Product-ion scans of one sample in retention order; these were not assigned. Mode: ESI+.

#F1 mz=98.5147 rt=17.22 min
[87.0029,89]
[90.9482,97]
[90.9577,64]
[94.8723,78]
[96.0133,100]
[97.0089,83]

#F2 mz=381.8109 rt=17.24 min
[198.8988,67]
[216.8717,37]
[226.8934,100]
[240.9055,37]
[285.8165,71]
[287.8352,73]
[293.9097,45]
[297.9313,55]
[354.8080,47]
[354.8372,40]

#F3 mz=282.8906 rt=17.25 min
[153.9528,39]
[154.9565,55]
[155.9583,39]
[156.9970,62]
[224.9197,56]
[226.8923,46]
[226.9010,36]
[231.8957,40]
[249.9117,100]
[259.9012,37]

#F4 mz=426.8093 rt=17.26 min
[198.9022,62]
[215.8952,32]
[226.8919,100]
[254.8868,47]
[301.8122,34]
[330.8150,33]
[336.7986,98]
[338.8084,34]
[354.8141,90]
[426.8104,42]

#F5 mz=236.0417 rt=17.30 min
[132.9946,12]
[135.9448,18]
[136.9544,15]
[148.9893,33]
[153.9539,30]
[176.9848,100]
[176.9963,30]
[177.9820,27]
[194.9941,32]
[200.0021,16]

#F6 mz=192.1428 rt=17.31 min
[79.0557,10]
[105.0698,31]
[105.0803,12]
[107.0492,57]
[108.9114,21]
[111.0339,9]
[133.0627,34]
[135.0443,100]
[148.0948,10]
[165.0385,10]

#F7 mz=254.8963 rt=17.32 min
[109.0507,20]
[146.9939,36]
[155.9785,22]
[174.9879,100]
[175.9955,20]
[197.1045,23]
[215.8857,22]
[215.9239,21]
[233.9196,22]
[253.2197,22]

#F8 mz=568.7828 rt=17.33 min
[301.8042,23]
[302.8156,28]
[336.8015,42]
[338.8440,32]
[354.8116,63]
[381.8044,100]
[399.8034,29]
[421.7874,22]
[440.8468,42]
[516.7464,32]

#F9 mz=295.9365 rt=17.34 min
[138.9917,33]
[154.0867,55]
[203.9238,31]
[219.8726,42]
[226.8896,100]
[243.8934,38]
[253.8831,56]
[254.8935,47]
[256.8844,66]
[276.8813,96]

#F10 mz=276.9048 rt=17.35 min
[148.9910,14]
[149.0239,14]
[153.9551,8]
[158.9746,8]
[176.9850,100]
[179.0002,8]
[194.9969,33]
[199.9973,8]
[203.0001,30]
[236.0356,14]

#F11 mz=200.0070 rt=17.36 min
[113.9641,50]
[113.9906,15]
[131.9738,41]
[132.9924,18]
[148.9790,25]
[148.9892,71]
[155.9785,19]
[159.9707,100]
[176.9809,18]
[177.9795,21]

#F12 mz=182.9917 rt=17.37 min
[113.9657,56]
[115.9828,24]
[129.9782,23]
[131.9751,100]
[132.9568,20]
[136.9600,29]
[148.9651,34]
[148.9769,68]
[159.9711,76]
[177.9768,29]

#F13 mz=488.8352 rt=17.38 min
[226.8973,100]
[283.8198,37]
[301.8108,56]
[305.8359,45]
[310.8502,43]
[330.8140,62]
[336.8075,94]
[361.8173,55]
[426.7983,42]
[444.8023,79]

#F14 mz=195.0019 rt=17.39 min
[92.9039,8]
[95.0513,8]
[107.0487,40]
[132.9532,8]
[132.9956,10]
[135.0447,100]
[138.0671,11]
[140.9476,9]
[149.9617,8]
[155.1193,8]

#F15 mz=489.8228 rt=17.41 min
[254.8880,41]
[326.8200,50]
[330.8029,31]
[336.8018,47]
[343.8247,45]
[354.7997,46]
[359.8202,44]
[381.8053,100]
[446.8104,70]
[446.8710,37]

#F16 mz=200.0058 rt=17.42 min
[113.9655,30]
[131.9756,58]
[136.9544,31]
[148.9919,58]
[149.9910,41]
[159.9684,100]
[162.9713,43]
[176.9841,37]
[177.9771,64]
[177.9895,48]

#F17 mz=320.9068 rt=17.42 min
[198.9010,16]
[215.9027,48]
[226.8943,100]
[227.8991,13]
[253.8788,14]
[254.8904,62]
[255.8857,12]
[256.8875,19]
[256.9037,17]
[298.8831,26]

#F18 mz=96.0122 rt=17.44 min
[79.3513,38]
[82.2991,38]
[90.9460,100]

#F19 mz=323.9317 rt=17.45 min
[180.8881,34]
[196.8981,24]
[201.8912,27]
[215.8985,30]
[226.8932,100]
[227.8984,28]
[233.9125,26]
[251.8866,24]
[282.8970,33]
[294.9141,39]

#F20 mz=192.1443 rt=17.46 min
[89.0336,22]
[90.9066,23]
[105.0422,21]
[105.0697,99]
[107.0483,69]
[125.0073,20]
[135.0432,100]
[135.0603,21]
[164.1057,26]
[185.0279,23]

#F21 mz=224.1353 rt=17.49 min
[91.0554,55]
[92.0629,15]
[93.0680,61]
[121.0654,20]
[121.0689,38]
[121.0725,23]
[132.9587,13]
[155.9842,15]
[165.0541,100]
[166.0557,12]

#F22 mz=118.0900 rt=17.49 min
[88.9541,6]
[91.9503,6]
[96.0097,28]
[102.9488,6]
[106.0345,7]
[107.0204,7]
[111.9682,10]
[113.9646,10]
[114.0430,7]
[118.0867,100]

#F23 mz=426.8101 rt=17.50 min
[215.9012,37]
[226.8916,79]
[254.8835,39]
[287.8339,61]
[301.8180,69]
[330.8152,55]
[336.8037,60]
[354.8142,100]
[368.2271,35]
[403.7966,45]

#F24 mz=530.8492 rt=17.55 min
[314.8158,17]
[326.8154,45]
[330.8165,28]
[336.7996,25]
[354.8119,21]
[381.8042,27]
[444.8101,16]
[489.8063,100]
[490.8104,16]
[507.8252,22]

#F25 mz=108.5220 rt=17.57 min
[72.9395,47]
[86.0076,65]
[87.0051,100]
[89.9342,50]
[92.0501,34]
[93.0619,34]
[96.0733,15]
[96.8989,15]
[97.1145,31]
[99.9621,45]

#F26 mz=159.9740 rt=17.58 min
[93.9560,23]
[98.9789,23]
[109.9574,23]
[118.9417,25]
[132.9952,100]
[136.9574,85]
[148.9848,39]
[148.9997,23]
[150.9593,45]
[154.9667,35]

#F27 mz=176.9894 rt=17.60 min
[108.9612,28]
[125.0005,31]
[128.9245,26]
[130.9844,41]
[131.9789,28]
[132.9974,53]
[137.0375,100]
[146.9848,25]
[149.0689,28]
[150.0255,27]

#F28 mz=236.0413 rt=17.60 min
[90.9456,11]
[106.9668,12]
[125.0028,11]
[132.9945,10]
[153.9575,13]
[158.9752,10]
[165.0324,9]
[176.9850,100]
[177.9913,9]
[194.9979,28]

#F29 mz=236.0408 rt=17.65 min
[114.9846,10]
[125.0010,17]
[132.9962,18]
[134.9784,11]
[148.9897,36]
[153.9538,10]
[176.9859,100]
[177.9805,18]
[179.0024,10]
[194.9977,19]

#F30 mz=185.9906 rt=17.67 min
[102.0901,33]
[113.9597,50]
[116.9729,49]
[131.9724,56]
[146.9604,51]
[148.9642,100]
[148.9874,41]
[149.9711,29]
[150.9526,43]
[150.9651,45]

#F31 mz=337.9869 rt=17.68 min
[224.8816,43]
[226.8937,100]
[226.9031,75]
[243.8921,44]
[256.8859,42]
[272.8574,75]
[276.8998,49]
[280.9018,72]
[295.9325,56]
[296.9228,59]

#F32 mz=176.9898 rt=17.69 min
[83.9292,19]
[97.0119,18]
[120.0830,23]
[125.0039,22]
[132.9984,33]
[133.0115,18]
[137.0396,100]
[151.0529,19]
[153.9547,21]
[167.0011,21]

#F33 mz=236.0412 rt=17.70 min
[90.9484,13]
[125.0044,25]
[125.0125,24]
[152.9942,16]
[153.9574,16]
[162.9699,13]
[176.9828,100]
[193.0266,16]
[194.9972,25]
[195.9978,17]

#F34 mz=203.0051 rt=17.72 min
[90.9489,57]
[106.9799,43]
[131.9766,41]
[132.9721,43]
[134.9962,38]
[136.9541,55]
[148.9782,40]
[149.0304,45]
[159.9710,71]
[194.9958,100]

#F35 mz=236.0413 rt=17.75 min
[125.0045,16]
[125.9631,18]
[132.9931,17]
[135.9697,16]
[148.9918,18]
[153.9544,15]
[166.9968,19]
[176.9853,100]
[177.0012,29]
[193.0292,22]

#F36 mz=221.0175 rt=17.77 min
[90.9488,32]
[118.9425,28]
[135.9494,33]
[136.9555,99]
[148.9895,30]
[153.9579,100]
[154.9628,37]
[162.9688,78]
[165.0543,33]
[177.9882,30]

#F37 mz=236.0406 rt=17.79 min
[125.0020,35]
[132.9939,17]
[135.9665,19]
[158.9730,26]
[176.9835,100]
[177.9776,23]
[180.9962,16]
[193.0324,26]
[194.9834,25]
[194.9944,52]

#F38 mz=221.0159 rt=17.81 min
[84.9597,32]
[91.0548,21]
[118.9423,35]
[131.9732,20]
[132.9968,22]
[135.9456,36]
[136.9543,100]
[153.9552,85]
[160.9733,21]
[181.9551,21]

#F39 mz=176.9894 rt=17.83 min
[92.9010,24]
[130.9784,23]
[131.9772,26]
[136.9556,34]
[137.0377,48]
[137.0483,50]
[148.9903,100]
[149.0165,50]
[153.9576,54]
[167.9718,24]

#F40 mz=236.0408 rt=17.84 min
[97.0080,10]
[108.9589,13]
[125.0040,20]
[135.9702,26]
[148.9930,13]
[153.9586,10]
[166.9980,9]
[176.9859,100]
[180.9786,9]
[194.9991,29]

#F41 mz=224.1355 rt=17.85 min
[91.0548,73]
[93.0682,84]
[121.0645,37]
[122.0385,11]
[152.9695,14]
[165.0567,100]
[166.0600,15]
[203.9478,10]
[206.0695,11]
[216.9767,18]

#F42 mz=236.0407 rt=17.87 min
[125.0073,15]
[148.9895,31]
[158.9754,14]
[162.9708,26]
[176.9843,100]
[176.9981,13]
[177.9868,17]
[189.0739,13]
[192.9997,13]
[200.0131,13]

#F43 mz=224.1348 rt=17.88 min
[79.0539,14]
[91.0542,67]
[91.0623,25]
[93.0700,85]
[116.9765,10]
[121.0646,35]
[131.9736,11]
[155.9737,14]
[165.0530,100]
[176.9836,19]

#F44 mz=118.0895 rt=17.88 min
[70.0173,2]
[90.9460,13]
[96.0328,11]
[98.9835,10]
[99.0109,10]
[108.9596,10]
[111.9763,8]
[111.9893,11]
[113.9678,10]
[118.0870,100]

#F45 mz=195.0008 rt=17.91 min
[79.0584,16]
[97.0059,9]
[107.0497,37]
[119.9589,8]
[125.0005,8]
[132.9621,11]
[135.0446,100]
[138.0682,22]
[166.0864,11]
[184.0733,14]

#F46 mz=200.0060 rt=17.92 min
[113.9601,52]
[118.9417,37]
[125.9597,39]
[131.9736,100]
[131.9843,48]
[148.9745,35]
[155.9727,30]
[159.9687,47]
[162.9680,35]
[177.9812,41]

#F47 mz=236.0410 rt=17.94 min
[108.9614,12]
[125.0014,36]
[132.9948,13]
[135.9688,19]
[136.9572,32]
[176.9845,100]
[178.9679,15]
[193.9898,15]
[194.9929,12]
[199.9992,15]

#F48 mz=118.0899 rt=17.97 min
[90.9475,4]
[101.1149,5]
[113.9580,4]
[113.9683,11]
[118.0864,100]

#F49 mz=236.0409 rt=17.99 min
[117.9563,25]
[136.9529,50]
[153.9593,37]
[153.9628,26]
[162.9695,32]
[176.9845,100]
[177.9863,31]
[193.0266,18]
[194.9872,28]
[195.0223,24]

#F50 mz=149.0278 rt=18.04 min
[72.9382,18]
[90.9037,19]
[90.9475,19]
[93.0279,23]
[93.9575,19]
[119.0836,18]
[121.0259,100]
[122.0486,14]
[137.0601,19]
[149.0315,17]

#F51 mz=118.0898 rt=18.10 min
[87.0043,7]
[113.9636,15]
[118.0876,100]

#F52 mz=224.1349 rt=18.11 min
[91.0538,71]
[93.0700,66]
[93.0767,54]
[94.0751,17]
[103.0552,21]
[119.0493,17]
[121.0652,100]
[165.0550,72]
[176.9859,12]
[222.1174,18]

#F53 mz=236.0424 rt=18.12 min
[108.9596,11]
[109.1003,10]
[135.9667,17]
[153.9566,13]
[176.9871,100]
[177.9877,16]
[193.0267,31]
[194.9854,30]
[194.9938,30]
[204.0065,17]

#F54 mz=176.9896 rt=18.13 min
[91.0541,36]
[114.9620,26]
[114.9850,28]
[119.9555,25]
[125.0031,42]
[129.9974,25]
[132.9928,42]
[137.0414,100]
[151.0077,25]
[154.9744,26]

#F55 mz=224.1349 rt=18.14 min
[79.0557,19]
[91.0543,100]
[93.0699,87]
[94.0719,18]
[103.0528,11]
[119.0469,12]
[121.0663,21]
[165.0541,84]
[172.9926,11]
[173.9927,11]

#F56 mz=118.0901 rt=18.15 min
[90.9008,9]
[90.9489,9]
[92.9615,8]
[93.9604,8]
[96.0088,9]
[105.0296,8]
[105.0422,9]
[113.9613,5]
[118.0871,100]

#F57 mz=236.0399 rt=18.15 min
[125.0029,13]
[136.9526,13]
[148.9924,14]
[153.9563,20]
[158.9733,15]
[175.0211,16]
[176.9829,100]
[190.9976,12]
[194.9926,20]
[194.9967,18]

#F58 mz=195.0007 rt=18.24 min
[107.0464,83]
[107.0553,16]
[109.0667,18]
[112.9699,6]
[131.0853,16]
[135.0464,100]
[135.0780,6]
[144.9761,16]
[172.9543,17]
[172.9765,16]

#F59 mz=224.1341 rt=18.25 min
[91.0524,51]
[91.0553,86]
[91.0578,71]
[93.0693,100]
[119.0502,24]
[121.0647,82]
[135.0458,26]
[155.9621,26]
[163.0366,24]
[165.0538,99]

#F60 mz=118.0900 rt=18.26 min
[78.9292,9]
[102.9891,2]
[105.0375,12]
[113.9646,16]
[115.9786,8]
[118.0877,100]

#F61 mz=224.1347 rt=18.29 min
[77.0379,20]
[91.0585,19]
[93.0701,74]
[93.0855,13]
[119.0499,19]
[120.0578,12]
[121.0677,43]
[165.0534,100]
[166.0802,19]
[221.9716,13]

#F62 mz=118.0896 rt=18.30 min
[83.9292,10]
[105.0422,12]
[113.9695,12]
[118.0875,100]

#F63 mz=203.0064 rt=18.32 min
[84.9601,56]
[106.9523,30]
[116.9649,32]
[118.9652,40]
[131.9723,47]
[135.9869,30]
[136.9536,100]
[148.9764,49]
[177.0001,34]
[183.9841,31]

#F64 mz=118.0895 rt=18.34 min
[87.9047,9]
[88.9527,12]
[89.0928,11]
[113.9629,3]
[118.0874,100]

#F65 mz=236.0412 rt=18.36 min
[125.0120,33]
[135.9702,42]
[136.9569,49]
[153.9580,59]
[175.0187,41]
[176.9865,100]
[177.9913,39]
[193.0302,52]
[194.9950,50]
[200.0034,50]

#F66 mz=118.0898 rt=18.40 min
[80.9438,89]
[83.9334,78]
[95.0154,78]
[96.0058,44]
[96.0133,100]
[96.9561,22]
[110.0409,33]

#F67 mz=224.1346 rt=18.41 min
[79.0529,19]
[91.0542,48]
[91.0687,12]
[93.0699,62]
[104.0545,11]
[119.0485,12]
[121.0641,89]
[165.0552,100]
[166.0596,15]
[179.9799,12]

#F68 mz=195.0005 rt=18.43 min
[97.0119,13]
[106.9919,11]
[107.0489,23]
[113.9580,11]
[125.0073,11]
[135.0051,9]
[135.0444,100]
[140.9476,9]
[159.9998,9]
[182.9742,11]

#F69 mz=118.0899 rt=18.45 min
[80.9727,10]
[87.0043,9]
[90.9489,7]
[96.1289,3]
[101.8798,10]
[105.0388,18]
[113.9580,10]
[114.0430,9]
[114.0626,9]
[118.0868,100]

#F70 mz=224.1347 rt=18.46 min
[91.0563,94]
[93.0723,40]
[103.0553,20]
[121.0589,24]
[165.0549,100]
[166.0548,11]
[184.9508,13]
[216.9621,12]
[222.1131,11]
[224.1311,68]

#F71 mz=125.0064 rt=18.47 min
[78.6913,17]
[78.7755,17]
[80.0483,100]
[95.0527,53]
[105.1756,83]

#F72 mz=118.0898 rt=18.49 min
[87.0043,13]
[98.9865,11]
[103.0202,12]
[108.9356,6]
[111.9844,10]
[114.0430,17]
[118.0871,100]

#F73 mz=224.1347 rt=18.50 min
[91.0533,69]
[92.0574,17]
[93.0701,100]
[102.0463,23]
[119.0479,38]
[121.0641,41]
[164.9481,15]
[165.0533,96]
[202.0503,17]
[224.1382,67]

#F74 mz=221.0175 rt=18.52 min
[118.9484,42]
[136.9513,96]
[136.9616,25]
[137.0494,25]
[152.0045,29]
[153.9571,100]
[154.9580,30]
[159.9678,34]
[161.0005,26]
[194.9924,35]

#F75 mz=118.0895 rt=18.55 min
[83.9516,9]
[95.0319,4]
[104.8461,5]
[109.9622,8]
[113.9662,10]
[118.0877,100]

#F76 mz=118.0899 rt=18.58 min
[88.9614,18]
[103.0575,18]
[111.9876,19]
[118.0868,100]

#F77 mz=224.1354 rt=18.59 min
[91.0545,29]
[93.0700,53]
[120.0578,10]
[121.0653,34]
[131.1133,10]
[135.0469,13]
[141.0149,10]
[165.0534,100]
[165.0660,18]
[165.0828,36]

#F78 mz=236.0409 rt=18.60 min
[97.0079,33]
[118.9434,19]
[125.0005,25]
[132.9945,24]
[153.0027,24]
[176.9842,100]
[177.9872,21]
[193.0262,23]
[194.9902,20]
[195.0009,19]

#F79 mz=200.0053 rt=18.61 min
[88.9303,42]
[113.9625,73]
[120.9939,25]
[125.9621,32]
[130.9416,25]
[131.9716,67]
[131.9744,100]
[157.0759,25]
[159.9700,78]
[176.9859,36]

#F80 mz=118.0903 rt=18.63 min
[72.9382,10]
[90.9519,10]
[95.0110,14]
[107.0204,9]
[111.9795,3]
[113.9613,5]
[113.9711,6]
[114.0430,11]
[115.8484,4]
[118.0867,100]

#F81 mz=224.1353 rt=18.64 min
[91.0539,88]
[93.0713,100]
[93.0811,16]
[114.9620,16]
[119.0522,26]
[121.0627,65]
[149.0232,23]
[165.0548,90]
[166.0588,30]
[167.0737,18]

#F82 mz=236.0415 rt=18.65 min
[95.0483,10]
[97.0059,10]
[125.0050,28]
[152.9945,17]
[153.9548,21]
[176.9854,100]
[177.9868,18]
[193.1783,13]
[194.9946,41]
[195.0423,14]

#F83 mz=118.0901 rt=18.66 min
[75.0238,19]
[78.9305,39]
[96.0043,81]
[105.0328,94]
[113.9665,100]

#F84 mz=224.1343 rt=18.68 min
[89.0364,13]
[91.0552,100]
[93.0693,41]
[93.0766,24]
[116.9731,13]
[121.0562,39]
[121.0658,45]
[165.0541,94]
[166.0548,13]
[169.0317,16]

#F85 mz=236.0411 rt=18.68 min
[106.9911,10]
[117.9587,13]
[125.0039,20]
[135.9718,22]
[143.0100,13]
[153.9577,29]
[165.0365,9]
[176.9837,100]
[193.0293,14]
[194.9962,21]

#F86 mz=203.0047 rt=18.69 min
[84.9571,47]
[84.9596,65]
[89.9647,25]
[118.9400,31]
[124.9286,26]
[131.9769,85]
[138.9682,25]
[148.9895,70]
[154.9647,100]
[186.0433,25]

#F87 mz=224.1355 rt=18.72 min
[72.9343,17]
[91.0555,78]
[93.0702,97]
[103.0567,48]
[119.0502,18]
[121.0655,100]
[130.9959,17]
[165.0555,98]
[165.0715,34]
[181.0020,17]

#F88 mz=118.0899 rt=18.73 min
[75.9228,21]
[100.9456,14]
[112.9666,14]
[113.9629,17]
[114.0398,27]
[118.0891,100]

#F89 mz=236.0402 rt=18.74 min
[88.9763,21]
[107.9600,13]
[125.0001,20]
[125.0065,29]
[136.9564,20]
[153.9605,20]
[175.0240,14]
[176.9858,100]
[193.0267,51]
[194.9958,22]

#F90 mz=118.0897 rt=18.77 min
[85.9438,9]
[88.9310,19]
[96.0118,11]
[97.9657,10]
[99.8504,13]
[100.0739,10]
[105.0351,17]
[118.0867,100]

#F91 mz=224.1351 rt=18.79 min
[81.0361,39]
[84.0751,78]
[91.0550,100]
[93.0699,98]
[103.0560,42]
[121.0661,98]
[127.0989,38]
[151.9667,40]
[165.0554,75]
[186.9716,41]

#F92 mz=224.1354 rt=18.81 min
[91.0538,70]
[93.0696,65]
[94.0717,13]
[102.0452,11]
[103.0513,10]
[104.0576,11]
[119.0485,33]
[121.0642,51]
[165.0536,100]
[206.0849,13]

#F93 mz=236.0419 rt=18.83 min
[125.0018,64]
[135.9719,23]
[154.9606,23]
[154.9673,24]
[175.0200,26]
[176.9860,100]
[178.0156,22]
[193.0271,58]
[193.0409,24]
[194.9964,68]

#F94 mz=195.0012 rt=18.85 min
[97.0104,20]
[103.0513,26]
[109.0667,22]
[110.0714,24]
[125.0040,29]
[133.0503,19]
[135.0435,100]
[136.0494,19]
[138.0656,47]
[192.1266,20]

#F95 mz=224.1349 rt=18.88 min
[91.0547,46]
[93.0687,19]
[93.0796,16]
[95.0506,12]
[103.0546,16]
[116.9649,11]
[120.0561,10]
[121.0652,58]
[149.0243,16]
[165.0546,100]

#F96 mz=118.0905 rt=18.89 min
[88.0081,10]
[90.9081,6]
[99.9376,3]
[100.0815,7]
[104.0186,11]
[105.0328,10]
[107.9504,7]
[113.9482,5]
[113.9630,19]
[118.0871,100]

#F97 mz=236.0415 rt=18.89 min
[135.9700,30]
[152.9941,50]
[153.9783,34]
[175.0210,66]
[176.9824,100]
[193.0300,81]
[193.0371,54]
[194.9931,68]
[200.0010,30]
[215.9067,40]

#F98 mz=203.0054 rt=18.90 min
[94.9483,33]
[122.9941,27]
[135.0513,27]
[136.9508,73]
[148.9920,45]
[160.9947,28]
[161.0122,29]
[162.9742,28]
[176.9841,100]
[180.9877,56]

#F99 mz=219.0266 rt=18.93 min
[88.9683,27]
[132.9958,70]
[136.9516,22]
[136.9639,23]
[146.9750,31]
[148.9895,39]
[154.9616,27]
[164.9847,23]
[176.9862,100]
[194.9959,64]

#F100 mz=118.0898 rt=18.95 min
[70.0365,2]
[97.0541,3]
[107.0109,12]
[107.0759,5]
[114.0365,18]
[118.0879,100]

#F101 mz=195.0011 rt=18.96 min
[107.0497,100]
[120.9922,30]
[122.9652,31]
[125.0037,65]
[132.0668,25]
[135.0451,94]
[135.0620,29]
[138.0656,26]
[148.0184,26]
[154.0667,24]

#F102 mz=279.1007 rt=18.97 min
[135.9447,26]
[136.9534,32]
[149.0242,99]
[153.9565,39]
[154.9654,24]
[176.9846,100]
[179.0003,23]
[194.9948,22]
[202.9991,21]
[219.0568,39]

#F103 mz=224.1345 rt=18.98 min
[91.0548,79]
[93.0689,46]
[103.0559,32]
[105.0430,16]
[121.0658,27]
[164.9913,13]
[165.0538,100]
[166.0600,21]
[178.1425,16]
[193.9855,11]

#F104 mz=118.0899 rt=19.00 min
[96.0073,4]
[105.9604,6]
[112.9878,8]
[118.0869,100]

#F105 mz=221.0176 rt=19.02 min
[119.0499,37]
[124.9970,22]
[125.9607,38]
[126.0002,22]
[136.9534,45]
[148.9904,39]
[153.9555,100]
[154.9633,54]
[177.9831,26]
[179.1225,22]

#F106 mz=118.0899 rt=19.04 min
[78.1098,2]
[90.9037,2]
[114.0430,12]
[118.0868,100]

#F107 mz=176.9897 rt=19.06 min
[118.0867,15]
[119.0351,22]
[125.0018,100]
[125.9590,16]
[135.0122,16]
[137.0404,29]
[138.0550,32]
[149.0184,17]
[151.0077,17]
[164.9854,16]

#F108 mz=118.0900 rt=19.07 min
[105.0375,11]
[110.0376,5]
[118.0876,100]

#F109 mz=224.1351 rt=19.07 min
[77.0554,10]
[79.0543,9]
[91.0539,79]
[92.0574,10]
[93.0704,60]
[118.0392,18]
[121.0657,47]
[121.0764,10]
[163.0386,17]
[165.0549,100]

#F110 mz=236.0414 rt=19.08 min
[125.0018,41]
[136.9519,16]
[158.9761,15]
[175.0241,19]
[176.9716,14]
[176.9846,100]
[193.0209,13]
[193.0308,14]
[194.9970,14]
[195.0008,20]

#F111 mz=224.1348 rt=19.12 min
[79.0536,19]
[91.0533,67]
[93.0619,18]
[93.0701,23]
[121.0675,30]
[125.0042,19]
[163.0347,11]
[165.0552,100]
[178.9709,12]
[188.9780,12]

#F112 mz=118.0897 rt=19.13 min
[71.9285,4]
[89.9415,15]
[97.0496,19]
[98.0611,22]
[101.9632,18]
[105.0374,24]
[109.9911,15]
[118.0869,100]

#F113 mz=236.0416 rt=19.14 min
[90.9489,26]
[125.0012,55]
[125.0113,29]
[132.9903,21]
[148.0202,23]
[158.9751,23]
[176.9836,100]
[176.9972,19]
[193.0358,36]
[194.0346,21]

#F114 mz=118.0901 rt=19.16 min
[107.0220,5]
[107.0790,6]
[113.9596,15]
[114.0921,5]
[118.0871,100]

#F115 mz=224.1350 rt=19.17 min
[90.0489,10]
[91.0546,35]
[93.0707,56]
[95.0453,11]
[121.0665,71]
[157.0029,11]
[159.9649,12]
[165.0543,100]
[196.9411,12]
[222.0149,11]

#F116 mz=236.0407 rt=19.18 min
[125.0018,57]
[132.9942,35]
[136.9545,41]
[152.9957,51]
[153.9533,33]
[176.9827,100]
[178.9994,35]
[193.0259,59]
[193.0307,61]
[194.9992,39]

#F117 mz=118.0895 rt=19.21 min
[92.0677,39]
[105.0390,100]
[106.9523,74]

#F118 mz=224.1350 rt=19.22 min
[91.0539,46]
[92.0623,15]
[92.0736,9]
[93.0696,45]
[93.0857,18]
[121.0663,58]
[121.0751,34]
[135.0531,10]
[165.0527,100]
[166.0577,16]
